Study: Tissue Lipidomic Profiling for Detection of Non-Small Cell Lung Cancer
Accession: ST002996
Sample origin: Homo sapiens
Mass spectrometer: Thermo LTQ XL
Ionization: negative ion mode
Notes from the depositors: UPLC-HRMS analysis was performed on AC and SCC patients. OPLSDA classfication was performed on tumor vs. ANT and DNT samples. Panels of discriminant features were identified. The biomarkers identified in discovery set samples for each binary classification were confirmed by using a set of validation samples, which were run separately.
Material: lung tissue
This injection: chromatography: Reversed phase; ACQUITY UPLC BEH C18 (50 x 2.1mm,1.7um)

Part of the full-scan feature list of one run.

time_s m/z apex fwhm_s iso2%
31 308.9611 3.3e5 7 -
31 387.0390 3.2e5 7 -
31 361.1046 3.1e5 7 -
31 458.8688 3.0e5 7 -
31 405.1778 3.0e5 6 -
31 324.8907 3.0e5 8 -
31 434.9075 3.0e5 5 -
31 578.2383 2.9e5 13 -
31 397.1490 2.9e5 10 -
31 208.0611 2.7e5 14 -
31 340.9171 2.7e5 7 -
31 425.1075 2.7e5 6 -
31 114.0231 2.5e5 9 -
31 299.9194 2.4e5 10 -
31 468.8976 2.3e5 9 -
31 261.0787 2.2e5 14 -
31 179.0344 2.0e5 16 -
31 255.0873 2.0e5 11 -
31 144.0655 1.9e5 15 -
31 437.1991 1.8e5 9 -
31 232.0263 1.8e5 9 -
31 251.0927 1.8e5 13 -
31 164.0344 1.7e5 18 -
31 532.8017 1.7e5 5 -
31 456.7820 1.6e5 6 -
32 429.1387 6.0e5 9 -
32 360.9747 5.4e5 7 -
32 345.1558 5.1e5 8 -
32 217.0116 5.0e5 8 -
32 505.1863 4.6e5 7 -
32 400.9096 4.4e5 8 -
32 139.0389 4.1e5 15 -
32 395.1327 3.9e5 7 -
32 329.1611 3.9e5 13 -
32 369.1564 3.7e5 8 -
32 187.0968 3.6e5 16 -
32 103.0387 3.6e5 16 -
32 338.8672 3.6e5 7 -
32 213.1129 3.4e5 10 -
32 335.1269 3.3e5 8 -
32 333.1105 3.3e5 10 -
32 295.1186 3.1e5 10 -
32 241.1079 3.1e5 16 -
32 248.0538 3.0e5 11 -
32 181.0863 3.0e5 11 -
32 271.1190 3.0e5 8 -
32 317.1156 3.0e5 10 -
32 214.0329 2.8e5 10 -
32 580.2534 2.8e5 10 -
32 178.0501 2.7e5 13 -
32 291.1462 2.7e5 7 -
32 231.0627 2.6e5 9 -
32 373.1873 2.5e5 8 -
32 209.0814 2.5e5 11 -
32 165.0548 2.5e5 10 -
32 474.8426 2.5e5 6 -
32 116.0704 2.4e5 10 -
32 117.0544 2.4e5 15 -
32 387.1672 2.3e5 6 -
32 243.1043 2.2e5 6 -
32 337.0137 2.2e5 6 -
32 484.8718 2.2e5 6 -
32 313.1298 2.2e5 13 -
32 343.1404 2.2e5 9 -
32 562.2432 2.2e5 8 -
32 361.1512 2.1e5 6 -
32 235.0973 2.0e5 10 -
32 221.0817 1.9e5 19 -
32 526.8565 1.9e5 7 -
32 197.0814 1.9e5 6 -
32 227.1397 1.8e5 11 -
32 139.0753 1.6e5 6 -
33 172.0218 6.2e5 9 -
33 255.1238 5.3e5 10 -
33 297.1345 5.1e5 9 -
33 263.1290 5.0e5 11 -
33 251.1288 4.5e5 10 -
33 227.1286 4.3e5 12 -
33 421.1477 4.2e5 8 -
33 564.2586 4.0e5 13 -
33 180.0658 3.7e5 11 -
33 283.1189 3.7e5 8 -
33 299.1501 3.6e5 11 -
33 211.0972 3.6e5 11 -
33 151.0390 3.5e5 13 -
33 113.0231 3.5e5 16 -
33 253.1081 3.4e5 13 -
33 335.0614 3.4e5 9 -
33 596.2487 3.4e5 13 -
33 389.1830 3.2e5 7 -
33 548.2639 2.9e5 13 -
33 299.1044 2.8e5 10 -
33 153.0547 2.8e5 10 -
33 329.1150 2.7e5 6 -
33 179.1069 2.7e5 10 -
33 134.0599 2.7e5 10 -
33 162.0551 2.7e5 9 -
33 144.0444 2.7e5 16 -
33 114.9885 2.6e5 13 -
33 416.8834 2.6e5 8 -
33 243.1237 2.6e5 8 -
33 141.0910 2.5e5 10 -
33 348.8963 2.5e5 9 -
33 183.0040 2.3e5 8 -
33 371.1719 2.3e5 7 -
33 270.8798 2.2e5 8 -
33 329.1246 2.2e5 8 -
33 258.0596 2.2e5 7 -
33 319.9770 2.1e5 7 -
33 325.1466 1.9e5 6 -
33 363.1670 1.9e5 6 -
33 319.1321 1.8e5 8 -
33 135.0440 1.8e5 10 -
33 163.0392 1.8e5 11 -
33 289.1298 1.8e5 6 -
33 198.0490 1.7e5 11 -
33 293.1031 1.7e5 8 -
33 193.0501 1.6e5 11 -
33 193.1227 1.5e5 12 -
33 327.0995 1.4e5 7 -
34 195.1021 6.2e5 10 -
34 223.1337 5.7e5 9 -
34 241.0917 4.5e5 17 -
34 251.9891 4.5e5 9 -
34 223.0972 4.2e5 11 -
34 171.1018 4.0e5 12 -
34 256.9030 4.0e5 8 -
34 137.0232 3.7e5 19 -
34 267.1240 3.5e5 11 -
34 464.2772 2.9e5 8 -
34 153.0911 2.7e5 11 -
34 184.0971 2.6e5 10 -
34 125.0959 2.5e5 10 -
34 167.1068 2.5e5 9 -
34 327.1455 2.4e5 8 -
34 377.1740 2.3e5 7 -
34 277.1084 2.3e5 9 -
34 148.0427 2.3e5 13 -
34 315.1454 2.0e5 7 -
34 205.1229 2.0e5 6 -
34 229.1079 1.9e5 11 -
34 285.1346 1.8e5 8 -
34 371.2080 1.8e5 6 -
34 273.1347 1.8e5 8 -
34 201.1127 1.8e5 13 -
34 115.0751 1.7e5 9 -
34 264.0282 1.7e5 9 -
34 313.1201 1.6e5 11 -
34 365.1975 1.6e5 7 -
34 211.0612 1.5e5 18 -
34 158.0813 1.5e5 11 -
34 387.2031 1.4e5 6 -
34 379.1895 1.4e5 8 -
34 228.1600 1.3e5 8 -
36 197.1177 5.4e5 10 -
36 237.1130 5.1e5 11 -
36 483.1839 4.5e5 9 -
36 221.1180 4.2e5 13 -
36 269.1396 4.0e5 11 -
36 145.0859 3.8e5 12 -
36 242.1760 3.5e5 16 -
36 239.0924 3.3e5 9 -
36 546.2480 3.2e5 9 -
36 283.1552 3.2e5 10 -
36 393.2287 2.8e5 10 -
36 374.2451 2.7e5 9 -
36 395.1844 2.5e5 9 -
36 431.1714 2.4e5 10 -
36 235.1337 2.4e5 9 -
36 280.9086 2.3e5 9 -
36 337.1660 1.9e5 7 -
36 257.1021 1.9e5 8 -
36 423.2033 1.8e5 7 -
36 541.2273 1.6e5 11 -
36 166.0500 1.6e5 9 -
37 209.1178 5.7e5 10 -
37 207.1022 5.2e5 12 -
37 193.0864 5.1e5 8 -
37 511.2149 3.9e5 10 -
37 183.1019 3.9e5 10 -
37 420.2510 3.2e5 8 -
37 475.0553 3.1e5 9 -
37 247.1338 3.0e5 11 -
37 152.0342 2.7e5 11 -
37 370.2772 2.5e5 6 -
37 351.2181 2.4e5 9 -
37 692.1241 2.4e5 7 -
37 267.1604 2.3e5 11 -
37 249.1132 2.0e5 9 -
37 181.1226 1.9e5 8 -
37 222.0492 1.9e5 8 -
37 253.1446 1.8e5 12 -
37 473.2020 1.7e5 8 -
37 241.1443 1.5e5 10 -
37 155.0704 1.5e5 7 -
37 145.0971 1.3e5 19 -
37 139.1117 1.2e5 6 -
38 131.0814 6.2e5 21 -
38 239.1286 4.6e5 12 -
38 267.1141 2.4e5 10 -
